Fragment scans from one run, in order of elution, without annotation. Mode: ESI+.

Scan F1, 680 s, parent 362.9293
90.977  15
158.801  14
158.967  100
193.083  23
207.096  15
226.951  31
233.074  14
235.096  21
235.129  24
249.107  21
275.190  18
281.157  15
295.110  15
305.169  14
361.119  20
361.194  27
361.231  33
361.268  52

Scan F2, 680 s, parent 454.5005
111.096  11
137.059  10
148.040  9
172.122  10
181.090  9
192.152  9
226.253  20
230.249  13
231.257  10
254.283  23
255.099  9
255.292  9
259.056  12
285.038  10
313.166  9
436.478  13
437.498  10
454.496  100

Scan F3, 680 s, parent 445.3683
106.949  39
107.965  36
111.114  40
123.079  34
168.111  33
177.092  36
221.158  41
275.093  39
289.210  37
295.204  47
315.177  38
317.180  40
329.180  67
351.173  35
385.277  44
389.230  39
443.295  56
443.354  100

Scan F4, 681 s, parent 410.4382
93.951  7
135.083  8
137.058  7
156.988  7
158.154  64
159.155  10
172.116  7
172.171  9
186.186  19
187.185  8
223.145  8
226.140  7
233.934  8
234.083  7
280.133  8
392.172  9
396.337  7
410.435  100

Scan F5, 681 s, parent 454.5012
97.102  9
109.102  13
189.981  9
195.110  9
226.252  33
254.285  41
258.277  19
265.094  13
268.308  9
271.093  9
317.074  9
324.355  9
385.278  16
394.212  12
436.487  21
437.486  11
452.292  18
454.498  100

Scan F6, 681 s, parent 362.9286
132.995  18
158.963  77
193.081  19
205.090  16
225.097  17
226.953  55
231.136  17
251.115  16
261.152  17
264.187  23
271.159  16
275.119  17
295.120  17
360.206  21
361.188  82
361.229  98
361.268  100
361.321  18

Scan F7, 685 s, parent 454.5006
184.210  2
207.096  2
214.250  2
226.254  17
230.249  10
240.275  5
244.290  2
254.284  20
255.288  6
258.282  6
259.282  4
282.316  2
324.368  2
334.223  2
436.490  17
437.490  7
440.252  2
454.498  100

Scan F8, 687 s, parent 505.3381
103.018  10
195.110  9
251.138  9
255.137  10
261.150  9
265.114  9
270.322  9
305.146  10
321.206  9
371.155  11
391.272  10
401.250  9
436.269  9
447.385  9
457.275  10
503.326  17
503.407  35
505.336  100

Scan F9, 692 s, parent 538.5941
139.079  34
175.146  48
205.215  34
207.219  28
237.228  28
248.103  26
251.131  26
254.283  43
268.299  43
284.299  29
345.283  26
360.235  26
377.233  28
391.191  28
393.281  28
521.537  29
536.572  96
538.588  100

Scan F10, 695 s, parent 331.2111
119.080  20
123.041  20
157.083  13
158.964  17
184.109  24
219.023  18
229.104  15
248.165  24
255.054  16
261.129  20
273.128  14
275.172  8
305.208  21
329.197  20
331.209  100

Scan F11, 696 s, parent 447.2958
121.103  9
143.019  11
173.018  8
194.124  8
226.137  9
226.949  14
289.186  9
313.139  9
319.231  14
343.203  8
377.233  9
378.285  8
399.229  10
445.252  18
445.266  9
445.279  15
445.366  17
447.294  100

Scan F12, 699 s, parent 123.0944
92.051  16
99.991  19
106.066  100
106.132  5
107.071  39
120.080  44
121.076  15
121.095  22
123.094  18

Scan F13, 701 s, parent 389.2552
98.923  8
107.096  6
109.101  6
124.119  7
188.981  6
197.164  7
214.822  7
237.108  6
258.995  8
287.135  6
301.247  6
323.099  6
327.193  6
349.173  6
387.061  6
387.223  13
387.258  11
389.253  100

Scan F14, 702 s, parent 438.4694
121.062  12
136.123  14
137.093  13
159.110  11
186.179  13
215.038  11
215.222  11
220.144  13
235.099  14
242.244  17
251.213  13
301.174  12
346.282  12
371.165  29
391.187  11
395.244  12
435.745  11
438.466  100

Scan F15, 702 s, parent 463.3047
123.114  15
125.946  15
162.094  13
173.115  14
254.301  13
357.238  13
363.183  13
371.207  13
389.233  16
389.259  17
393.955  13
401.299  15
445.362  12
461.277  32
461.322  29
461.358  63
461.778  14
463.300  100

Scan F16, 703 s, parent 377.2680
76.966  34
107.086  29
107.969  33
135.115  29
223.850  30
226.954  40
289.176  34
292.196  29
301.171  32
318.208  36
331.213  49
335.176  32
357.194  29
363.153  32
374.909  31
375.240  100
375.380  29
377.270  40

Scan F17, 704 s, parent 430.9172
78.912  8
158.965  86
195.113  6
226.952  100
228.959  9
276.206  7
361.141  6
361.283  6
363.180  8
363.259  10
387.205  7
428.258  13
429.214  6
429.261  19
429.298  14
429.314  16
429.330  23
429.417  6

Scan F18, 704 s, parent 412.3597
121.069  8
147.085  8
157.095  10
158.155  8
158.964  8
159.162  11
173.076  10
173.136  10
195.093  12
219.093  8
228.099  8
231.099  8
275.092  8
279.118  10
343.100  7
371.156  12
373.244  12
412.359  100

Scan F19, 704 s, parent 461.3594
55.030  30
147.001  40
158.959  31
177.121  32
224.091  34
249.195  34
319.214  33
333.277  36
349.251  38
359.151  32
371.240  32
393.398  31
399.354  35
401.199  32
401.228  43
459.303  100
459.348  45
461.358  69

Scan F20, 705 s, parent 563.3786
111.083  12
158.964  29
221.123  12
226.952  86
227.955  13
254.293  14
282.317  24
298.314  10
337.195  10
391.243  10
460.389  13
560.480  14
560.529  26
560.938  12
561.347  19
561.450  20
561.518  13
563.372  100

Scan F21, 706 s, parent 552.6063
181.082  26
226.954  32
254.283  71
255.291  38
268.301  43
269.121  28
282.318  100
283.318  26
464.524  53
466.538  27
492.553  54
493.548  59
496.552  26
534.558  40
549.361  32
549.465  32
550.279  49
550.627  33

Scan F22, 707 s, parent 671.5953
139.082  26
226.953  45
233.119  28
247.070  25
283.260  28
333.197  40
362.927  29
401.214  28
417.349  25
517.382  24
584.584  29
629.332  25
653.582  29
668.608  37
669.413  37
669.455  28
669.569  66
671.587  100

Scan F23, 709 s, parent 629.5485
115.074  25
123.043  25
158.962  26
166.176  25
226.950  100
267.119  46
391.245  26
417.371  28
460.324  32
469.391  27
548.677  25
558.483  36
627.342  33
627.423  36
627.495  37
627.533  55
627.562  57
627.599  66

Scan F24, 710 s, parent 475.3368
172.119  78
183.074  42
215.254  31
233.119  30
249.113  31
259.100  30
273.155  35
277.136  31
291.115  31
307.117  36
331.187  29
374.335  33
389.221  31
428.364  38
457.336  48
473.211  40
473.328  69
473.395  100

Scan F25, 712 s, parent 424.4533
107.086  38
111.116  32
123.042  38
138.067  39
172.169  100
173.175  34
177.126  34
218.920  32
228.240  36
233.122  34
263.136  35
293.258  34
309.163  32
335.227  33
364.211  35
409.420  43
422.246  34
424.455  94

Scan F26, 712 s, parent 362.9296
99.083  13
113.066  12
133.959  13
150.030  16
158.964  93
180.111  13
206.123  13
221.149  12
226.951  33
241.099  15
275.200  13
301.157  14
305.168  14
305.211  20
361.154  13
361.234  51
361.270  100
361.334  15

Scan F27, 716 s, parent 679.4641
200.951  39
226.953  48
270.979  30
323.228  31
341.016  34
355.066  37
362.930  26
391.254  35
547.467  28
607.394  53
608.390  29
661.444  25
663.460  52
664.443  32
665.417  25
675.523  36
677.407  33
679.457  100

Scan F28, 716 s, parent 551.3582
175.132  37
186.122  23
212.008  23
226.251  44
256.265  31
282.318  67
283.321  32
465.518  46
483.285  23
485.241  22
485.395  23
492.545  100
506.568  50
548.359  30
548.414  33
548.606  32
549.448  25
551.358  45

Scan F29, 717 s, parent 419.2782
104.989  14
108.095  14
127.061  14
153.061  14
155.062  16
159.125  19
221.004  16
237.133  14
254.111  19
285.139  14
293.133  26
363.191  15
371.246  24
401.312  14
404.286  20
416.279  17
417.254  23
419.276  100

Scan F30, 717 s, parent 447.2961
177.090  7
178.991  12
188.987  11
214.077  9
237.117  10
245.171  9
282.781  8
291.217  7
307.187  8
315.266  11
319.229  13
358.797  8
371.250  8
383.210  8
385.274  7
445.269  17
445.360  24
447.293  100

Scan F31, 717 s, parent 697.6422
158.963  34
195.066  17
201.950  16
226.953  95
226.982  19
287.314  19
311.141  16
354.902  17
362.922  19
482.540  16
528.792  16
600.413  16
655.319  18
694.431  21
694.644  22
695.080  19
695.633  23
697.640  100

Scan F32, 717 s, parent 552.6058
96.079  18
188.044  18
254.287  42
255.288  18
256.266  25
268.149  20
269.294  21
282.318  100
349.200  28
465.518  21
483.268  24
492.550  54
493.550  41
507.566  18
549.454  19
549.616  25
550.317  20
550.628  32

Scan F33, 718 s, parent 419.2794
109.066  12
132.887  12
134.000  14
151.156  13
163.076  12
186.147  13
249.183  13
265.107  12
287.112  12
289.176  15
360.272  12
376.341  15
379.164  12
401.300  19
417.227  21
417.259  12
417.364  17
419.274  100

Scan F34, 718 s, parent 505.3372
163.076  9
208.107  9
221.117  9
237.109  14
256.299  10
282.069  9
361.269  9
371.148  10
403.234  9
417.266  9
437.245  13
450.277  10
502.481  9
503.279  22
503.316  32
503.370  18
503.410  22
505.336  100

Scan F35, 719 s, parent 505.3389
109.031  10
133.087  9
149.110  11
162.992  9
180.068  10
261.150  12
372.165  13
399.096  12
415.333  10
431.274  11
443.356  11
447.264  15
485.399  10
502.392  10
503.289  17
503.320  19
503.403  10
505.337  100

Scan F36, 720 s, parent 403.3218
108.054  45
132.099  56
135.002  86
153.144  52
163.068  46
177.158  41
194.000  42
199.030  45
209.082  52
232.063  47
304.162  46
319.182  44
331.263  46
347.182  72
349.193  70
401.184  49
401.303  61
403.318  100

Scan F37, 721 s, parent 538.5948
158.964  8
199.005  6
219.212  6
254.290  8
256.289  6
282.312  25
283.320  9
283.354  6
284.296  11
319.179  6
337.202  7
359.269  6
472.135  6
492.548  11
535.364  9
536.580  10
536.662  8
538.594  100

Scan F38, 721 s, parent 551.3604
123.047  16
132.998  16
254.285  32
268.299  19
269.301  25
282.316  46
283.316  18
449.239  16
481.272  16
492.552  63
493.543  25
534.571  16
548.366  34
548.566  16
548.615  28
549.363  20
549.484  18
551.359  100

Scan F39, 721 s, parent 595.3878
181.085  30
193.083  54
241.086  36
278.148  34
282.317  46
284.288  38
331.184  33
367.172  33
491.554  45
492.556  91
494.570  31
591.371  31
592.389  48
592.636  40
593.390  38
593.479  37
593.887  38
595.381  100

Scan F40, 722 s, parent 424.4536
130.167  4
172.170  40
173.167  3
174.180  5
186.186  6
200.203  10
201.201  3
208.211  3
220.144  3
223.095  3
229.232  5
256.271  3
293.173  3
295.153  4
357.144  4
365.191  5
366.148  3
424.451  100

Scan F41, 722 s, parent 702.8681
158.965  19
161.107  6
205.084  7
226.953  100
235.128  8
294.943  17
362.930  29
430.918  8
445.278  7
495.010  7
543.683  6
587.513  7
699.466  7
699.549  9
699.598  9
699.651  7
700.421  9
700.670  7

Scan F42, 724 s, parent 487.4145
124.134  43
129.987  39
169.082  33
219.091  34
261.161  34
306.207  39
307.172  34
315.166  36
385.320  33
399.247  39
401.309  35
470.493  38
485.250  37
485.282  54
485.346  34
485.397  98
485.539  40
487.413  100

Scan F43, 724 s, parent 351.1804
95.087  32
112.119  32
127.038  35
128.952  32
153.048  37
160.136  39
173.134  40
177.092  34
193.091  29
195.107  30
209.062  32
243.140  29
249.148  30
268.135  51
273.151  39
334.208  30
349.190  100
349.232  39

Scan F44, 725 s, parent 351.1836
105.954  28
119.086  35
122.087  31
123.046  40
123.116  29
132.997  37
149.017  30
163.070  32
168.175  36
182.967  30
196.126  29
223.086  31
237.111  31
254.149  28
273.148  37
291.122  28
349.143  35
349.180  100

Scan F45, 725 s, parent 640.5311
158.964  20
187.117  25
226.952  69
232.897  24
268.964  17
270.975  21
301.012  21
312.293  19
385.267  100
386.280  29
397.193  18
449.234  17
455.329  17
515.481  17
605.402  17
628.442  17
637.420  40
638.407  21

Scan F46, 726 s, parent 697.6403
149.100  23
158.966  34
226.952  100
263.153  28
275.158  35
293.171  30
301.119  31
311.291  23
354.890  60
357.192  28
362.926  46
362.958  30
462.475  27
524.630  22
695.429  26
695.510  33
695.596  38
695.609  39

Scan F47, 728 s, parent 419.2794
123.081  20
155.069  22
169.044  24
193.083  19
235.141  23
275.922  19
279.164  22
289.128  19
321.219  18
324.875  19
333.222  21
343.226  21
349.183  19
351.210  21
363.183  19
417.254  46
417.386  23
419.274  100

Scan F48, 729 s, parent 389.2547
123.125  7
126.125  6
174.107  5
205.954  6
224.020  6
237.114  6
252.132  6
261.126  6
261.149  6
265.103  6
285.178  6
301.150  7
321.230  5
323.157  6
328.037  6
333.173  5
387.238  8
389.249  100

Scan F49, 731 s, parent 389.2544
96.075  11
149.021  8
164.049  8
171.217  8
203.100  8
236.098  9
244.097  8
249.189  8
307.148  8
314.814  9
320.186  9
331.213  8
333.132  8
343.229  11
387.191  13
387.246  29
387.296  9
389.249  100

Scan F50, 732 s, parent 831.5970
97.071  35
158.963  33
173.082  31
226.954  100
248.213  30
331.257  30
362.915  42
372.740  31
430.912  67
488.852  41
494.550  33
498.894  33
522.602  93
524.602  32
532.456  31
828.689  54
829.612  39
831.598  54

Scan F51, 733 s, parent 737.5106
135.000  29
215.792  26
226.950  93
292.179  27
294.947  36
323.174  34
329.090  37
362.924  29
362.957  27
368.200  31
452.487  69
455.487  26
515.517  27
517.385  35
522.601  60
523.604  29
735.481  58
737.504  100

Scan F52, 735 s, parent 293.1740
100.080  15
103.095  18
121.089  20
125.023  25
138.104  21
142.126  15
158.972  15
160.134  100
161.115  17
172.085  15
189.138  21
205.081  19
229.023  15
232.178  28
235.127  19
237.142  23
263.124  26
293.177  20

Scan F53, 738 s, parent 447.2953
123.117  10
158.963  8
174.067  8
193.087  8
194.094  9
195.101  8
253.116  8
307.186  9
333.211  8
341.192  12
363.198  9
389.249  10
399.237  11
429.432  8
445.273  23
445.323  40
445.354  22
447.293  100

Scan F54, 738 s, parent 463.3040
165.146  22
190.061  23
275.208  21
289.213  36
291.122  19
293.178  30
338.167  22
389.235  20
390.298  28
403.205  26
405.246  20
444.308  21
460.348  27
461.273  34
461.306  25
461.312  32
461.350  22
463.298  100

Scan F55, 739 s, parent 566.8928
158.964  36
226.952  100
227.955  14
230.142  6
265.214  6
268.296  7
282.313  15
283.322  6
284.297  8
285.299  10
435.280  6
476.369  6
520.581  10
563.378  9
564.386  12
564.599  8
565.301  6
565.379  6

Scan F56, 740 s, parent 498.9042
158.965  76
172.118  12
181.082  14
226.952  58
254.283  11
255.289  10
282.318  11
291.214  11
363.184  10
413.377  13
457.268  11
457.311  11
478.536  11
495.569  21
496.545  100
496.821  19
497.236  12
497.332  12

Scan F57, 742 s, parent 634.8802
123.039  6
158.965  20
188.866  6
226.951  100
227.955  9
265.181  6
292.094  6
322.337  6
335.143  7
351.091  6
362.281  6
430.916  7
433.330  8
545.280  6
631.447  7
631.542  8
632.500  7
632.876  7

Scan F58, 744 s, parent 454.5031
113.059  32
123.039  36
123.118  32
132.990  46
200.202  34
208.070  37
226.251  92
258.276  32
261.116  36
289.145  32
319.193  35
369.315  32
376.279  35
385.272  38
393.280  39
413.255  35
436.491  52
452.488  100

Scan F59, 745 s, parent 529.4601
123.044  27
128.988  20
158.970  40
191.108  20
226.943  22
259.181  26
296.303  24
379.273  24
401.146  20
415.313  25
471.283  32
488.390  22
526.348  24
526.592  32
527.398  28
527.436  24
527.844  23
529.460  100

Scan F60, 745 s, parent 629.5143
133.105  46
177.169  43
226.951  63
261.802  43
289.115  47
305.189  44
424.264  59
521.572  48
566.376  45
570.442  52
573.453  47
627.379  53
627.439  87
627.449  69
627.469  58
627.533  100
627.605  63
629.514  63

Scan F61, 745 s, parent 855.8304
226.957  74
251.119  42
294.945  37
298.920  37
345.198  39
362.931  61
385.016  42
430.916  50
434.952  36
447.903  100
474.924  37
515.882  36
522.596  80
570.510  41
585.000  39
852.830  43
853.583  51
853.730  78

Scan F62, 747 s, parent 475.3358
116.050  29
135.004  47
151.146  28
161.100  29
172.116  43
233.116  30
247.098  30
305.108  44
361.251  32
364.699  28
389.312  30
413.304  33
429.350  31
430.291  29
459.339  36
473.293  31
473.322  51
473.393  100

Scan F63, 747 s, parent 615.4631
107.971  29
122.101  30
155.064  36
169.052  31
252.974  32
277.117  39
308.161  36
326.255  33
347.176  30
359.265  29
525.507  31
546.348  31
553.365  31
612.420  69
613.371  42
613.502  100
613.555  66
615.460  62

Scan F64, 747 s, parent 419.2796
116.050  28
121.058  33
131.088  29
150.022  26
171.060  28
191.067  27
268.161  25
276.130  26
323.202  27
331.234  28
345.153  29
361.196  34
363.244  26
401.317  29
417.208  32
417.256  64
417.301  100
417.392  30

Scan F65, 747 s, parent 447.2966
158.962  10
172.111  16
178.087  11
178.984  10
198.191  11
239.055  10
254.130  9
329.823  10
353.225  15
377.268  10
383.229  10
389.257  10
391.199  13
431.269  12
445.274  40
445.335  27
445.349  36
447.292  100

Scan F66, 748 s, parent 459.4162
121.067  40
138.090  37
143.980  42
193.091  39
195.104  36
227.264  42
233.095  39
237.071  38
275.155  40
359.219  44
359.268  37
397.269  37
401.296  100
403.241  37
404.241  40
404.337  41
457.239  65
457.325  65

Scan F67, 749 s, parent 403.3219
111.047  44
135.000  42
205.084  41
215.088  45
220.138  40
241.142  47
249.145  36
251.134  40
261.145  37
284.259  40
305.166  40
315.197  39
317.216  93
333.182  36
345.168  60
355.254  38
401.275  96
403.317  100

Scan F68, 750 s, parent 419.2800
124.088  10
125.023  13
163.073  10
191.031  11
205.164  13
207.067  11
221.110  16
263.204  10
277.136  10
329.176  13
347.253  18
361.232  16
362.281  12
401.310  10
417.256  35
417.312  20
417.377  27
419.274  100

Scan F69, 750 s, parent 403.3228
105.001  45
187.120  28
191.100  28
193.085  50
237.114  32
293.125  29
298.108  30
304.377  28
322.149  34
334.222  32
347.263  34
348.187  30
349.188  30
359.204  30
388.221  33
401.231  55
401.303  34
403.323  100

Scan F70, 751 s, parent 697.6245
139.084  24
205.084  24
226.953  100
261.116  26
267.155  25
270.975  25
294.950  28
305.184  27
319.193  31
328.199  26
362.929  33
431.278  24
501.473  26
560.466  24
693.778  24
695.483  28
695.630  45
697.623  73

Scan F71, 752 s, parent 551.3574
76.041  17
140.963  14
248.031  15
253.147  14
254.289  53
268.303  22
282.318  47
283.314  31
481.271  15
487.400  19
492.539  24
548.354  15
548.865  23
549.281  15
549.346  20
549.408  16
549.609  18
551.353  100

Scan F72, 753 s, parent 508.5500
179.151  5
234.117  5
235.135  9
256.265  6
258.284  9
282.313  5
284.307  5
299.112  5
354.381  5
405.335  6
410.065  5
432.345  5
440.102  5
445.013  5
472.277  5
505.331  9
506.338  18
508.547  100

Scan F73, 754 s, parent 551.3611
155.111  26
195.063  22
254.284  67
282.318  39
283.323  60
322.169  26
351.177  26
395.442  23
449.340  23
464.522  31
482.522  24
482.583  25
492.554  32
496.559  25
509.542  30
527.186  23
549.357  44
551.353  100

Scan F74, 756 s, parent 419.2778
165.105  22
167.106  21
203.111  22
211.900  25
212.103  20
217.115  23
310.211  20
329.194  38
333.163  20
349.183  23
355.212  20
361.204  22
375.214  21
417.212  27
417.262  58
417.298  34
417.309  30
419.275  100

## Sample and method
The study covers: Acropora, Porites
Instrument: maXis
Preparation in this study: Tissue discs extracted in 70% methanol/30% water; Bruker maXis qTOF, water-acetonitrile gradient with 0.1% formic acid, 0.5 ml/min, positive mode data-dependent MS/MS.
Extract: 70% methanol
Transect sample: B
Method: maXis qTOF positive mode
Material: coral or algae tissue disc
Setting: Flint island
Title: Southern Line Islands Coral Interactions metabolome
